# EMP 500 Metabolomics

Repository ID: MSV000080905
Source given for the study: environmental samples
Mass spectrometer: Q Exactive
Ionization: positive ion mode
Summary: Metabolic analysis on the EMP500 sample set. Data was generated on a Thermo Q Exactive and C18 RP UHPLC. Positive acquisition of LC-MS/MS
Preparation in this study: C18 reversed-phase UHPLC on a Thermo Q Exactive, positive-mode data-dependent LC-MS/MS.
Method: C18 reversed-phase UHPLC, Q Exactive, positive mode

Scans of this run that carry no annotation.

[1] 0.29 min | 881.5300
| Product m/z | Int. |
| ---: | ---: |
| 80.9480 | 1.00 |
| 82.9449 | 0.27 |
| 104.0708 | 0.05 |
| 122.0812 | 0.35 |
| 138.9066 | 0.16 |
| 140.9037 | 0.11 |
| 144.0633 | 0.04 |
| 147.8830 | 0.03 |
| 193.0759 | 0.03 |
| 196.8651 | 0.41 |
| 198.8623 | 0.39 |
| 200.8586 | 0.08 |
| 254.8231 | 0.52 |
| 256.7934 | 0.05 |
| 256.8204 | 0.88 |
| 258.8179 | 0.30 |
| 260.8138 | 0.03 |
| 312.7786 | 0.05 |
| 314.7787 | 0.12 |
| 315.0798 | 0.05 |
| 356.0203 | 0.02 |
| 372.7380 | 0.15 |
| 374.7345 | 0.05 |
| 430.6959 | 0.04 |
| 432.6917 | 0.08 |
| 488.6571 | 0.05 |
| 490.6537 | 0.05 |
| 492.6538 | 0.03 |
| 647.5787 | 0.03 |

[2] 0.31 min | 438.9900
| Product m/z | Int. |
| ---: | ---: |
| 62.9821 | 0.04 |
| 80.9480 | 0.39 |
| 82.9450 | 0.19 |
| 122.0814 | 0.06 |
| 144.0631 | 0.05 |
| 196.8651 | 0.09 |
| 198.8621 | 0.03 |
| 199.9905 | 0.05 |
| 200.8593 | 0.05 |
| 255.0325 | 0.03 |
| 269.0481 | 0.05 |
| 359.0441 | 0.17 |
| 381.0200 | 0.19 |
| 403.0078 | 1.00 |
| 404.0116 | 0.06 |

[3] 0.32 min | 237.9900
| Product m/z | Int. |
| ---: | ---: |
| 80.9480 | 0.04 |
| 82.9451 | 0.04 |
| 84.9599 | 0.05 |
| 130.0174 | 0.02 |
| 153.9881 | 0.02 |
| 171.9985 | 0.15 |
| 178.0390 | 0.10 |
| 180.0273 | 0.17 |
| 183.9982 | 0.05 |
| 196.0492 | 0.04 |
| 198.0374 | 0.06 |
| 200.9238 | 0.02 |
| 202.0092 | 1.00 |
| 203.0110 | 0.08 |
| 206.0344 | 0.04 |
| 214.9028 | 0.06 |
| 220.0199 | 0.21 |

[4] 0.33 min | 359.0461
| Product m/z | Int. |
| ---: | ---: |
| 62.9822 | 0.06 |
| 80.9481 | 0.02 |
| 132.0033 | 0.05 |
| 134.0191 | 0.01 |
| 138.0528 | 0.03 |
| 144.0638 | 0.01 |
| 146.0192 | 0.01 |
| 160.0352 | 0.01 |
| 160.1198 | 0.01 |
| 199.9908 | 0.12 |
| 204.0243 | 0.06 |
| 219.0587 | 0.01 |
| 226.0065 | 0.01 |
| 237.0691 | 0.03 |
| 243.0331 | 0.01 |
| 245.0384 | 0.03 |
| 255.0321 | 0.05 |
| 257.0480 | 0.05 |
| 263.0478 | 0.06 |
| 269.0482 | 0.33 |
| 270.0524 | 0.01 |
| 271.0168 | 0.02 |
| 271.0635 | 0.01 |
| 287.0595 | 0.09 |
| 289.0273 | 0.08 |
| 299.0112 | 0.01 |
| 301.0366 | 0.10 |
| 307.0392 | 0.01 |
| 313.0276 | 0.04 |
| 315.0074 | 0.07 |
| 315.0509 | 0.01 |
| 331.0346 | 0.01 |
| 333.0180 | 0.02 |
| 339.0399 | 0.04 |
| 341.0226 | 0.02 |
| 359.0417 | 1.00 |

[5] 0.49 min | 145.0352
| Product m/z | Int. |
| ---: | ---: |
| 56.9653 | 0.04 |
| 84.9598 | 1.00 |
| 85.0285 | 0.02 |
| 85.9632 | 0.02 |
| 97.0076 | 0.04 |
| 99.0441 | 0.04 |
| 102.9702 | 0.24 |
| 120.9808 | 0.10 |
| 122.0192 | 0.52 |

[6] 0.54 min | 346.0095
| Product m/z | Int. |
| ---: | ---: |
| 70.0656 | 0.17 |
| 80.9483 | 0.15 |
| 90.9477 | 0.03 |
| 112.0995 | 1.00 |
| 114.9355 | 0.07 |
| 115.9795 | 0.03 |
| 116.9511 | 0.04 |
| 130.9668 | 0.06 |
| 132.9462 | 0.06 |
| 157.0061 | 0.05 |
| 159.9691 | 0.04 |
| 162.0091 | 0.05 |
| 171.9945 | 0.04 |
| 172.0299 | 0.22 |
| 174.0093 | 0.14 |
| 184.1227 | 0.04 |
| 186.0460 | 0.17 |
| 212.0246 | 0.08 |
| 217.0281 | 0.22 |
| 229.9982 | 0.05 |
| 230.0352 | 0.04 |
| 243.0058 | 0.07 |
| 278.6984 | 0.03 |
| 302.0185 | 0.43 |
| 333.9179 | 0.04 |
| 346.0121 | 0.04 |

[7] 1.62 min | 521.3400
| Product m/z | Int. |
| ---: | ---: |
| 84.0734 | 0.03 |
| 102.0914 | 0.87 |
| 114.8890 | 0.03 |
| 123.1169 | 0.05 |
| 184.1709 | 0.04 |
| 211.2088 | 0.03 |
| 220.7925 | 0.03 |
| 302.1954 | 0.12 |
| 322.0605 | 0.03 |
| 359.6741 | 0.03 |
| 419.3047 | 0.04 |
| 485.3587 | 1.00 |
| 485.4227 | 0.06 |
| 486.3625 | 0.12 |

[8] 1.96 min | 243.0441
| Product m/z | Int. |
| ---: | ---: |
| 56.0101 | 0.04 |
| 61.9108 | 0.04 |
| 102.0916 | 0.06 |
| 162.0043 | 0.05 |
| 181.0184 | 0.04 |
| 197.0122 | 1.00 |
| 215.0231 | 0.43 |
| 231.0677 | 0.05 |

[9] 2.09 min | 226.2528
| Product m/z | Int. |
| ---: | ---: |
| 80.9479 | 0.06 |
| 84.9597 | 0.45 |
| 90.9767 | 0.11 |
| 117.9804 | 0.10 |
| 143.9590 | 0.06 |
| 143.9973 | 0.13 |
| 161.9695 | 0.10 |
| 162.0071 | 0.57 |
| 163.0031 | 0.33 |
| 226.2530 | 1.00 |

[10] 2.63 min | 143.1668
| Product m/z | Int. |
| ---: | ---: |
| 56.9652 | 0.08 |
| 60.0812 | 0.04 |
| 70.0128 | 0.15 |
| 79.0180 | 1.00 |
| 84.9598 | 0.41 |
| 85.0397 | 0.04 |
| 88.0232 | 0.56 |
| 97.0284 | 0.03 |
| 102.9702 | 0.10 |
| 120.0236 | 0.04 |
| 120.9808 | 0.04 |
| 143.1669 | 0.29 |

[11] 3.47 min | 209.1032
| Product m/z | Int. |
| ---: | ---: |
| 80.9479 | 0.06 |
| 82.9450 | 0.03 |
| 84.9598 | 0.81 |
| 87.0441 | 0.12 |
| 102.9701 | 0.15 |
| 120.9808 | 0.06 |
| 125.9864 | 0.11 |
| 136.1345 | 0.03 |
| 143.9971 | 0.32 |
| 145.0000 | 0.06 |
| 149.0597 | 0.19 |
| 150.0662 | 1.00 |
| 168.0768 | 0.30 |

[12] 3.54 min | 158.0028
| Product m/z | Int. |
| ---: | ---: |
| 55.9349 | 0.23 |
| 57.0705 | 0.02 |
| 72.9374 | 0.02 |
| 74.9312 | 0.09 |
| 76.9282 | 0.02 |
| 78.9974 | 0.07 |
| 88.9685 | 0.04 |
| 90.9477 | 0.07 |
| 97.0076 | 0.35 |
| 102.0913 | 0.07 |
| 106.9919 | 0.44 |
| 107.9505 | 0.04 |
| 113.9643 | 0.02 |
| 115.9640 | 0.06 |
| 117.9594 | 0.02 |
| 125.0025 | 1.00 |
| 125.9609 | 0.04 |
| 128.9505 | 0.23 |
| 135.9456 | 0.13 |
| 146.9614 | 0.18 |
| 153.9560 | 0.08 |
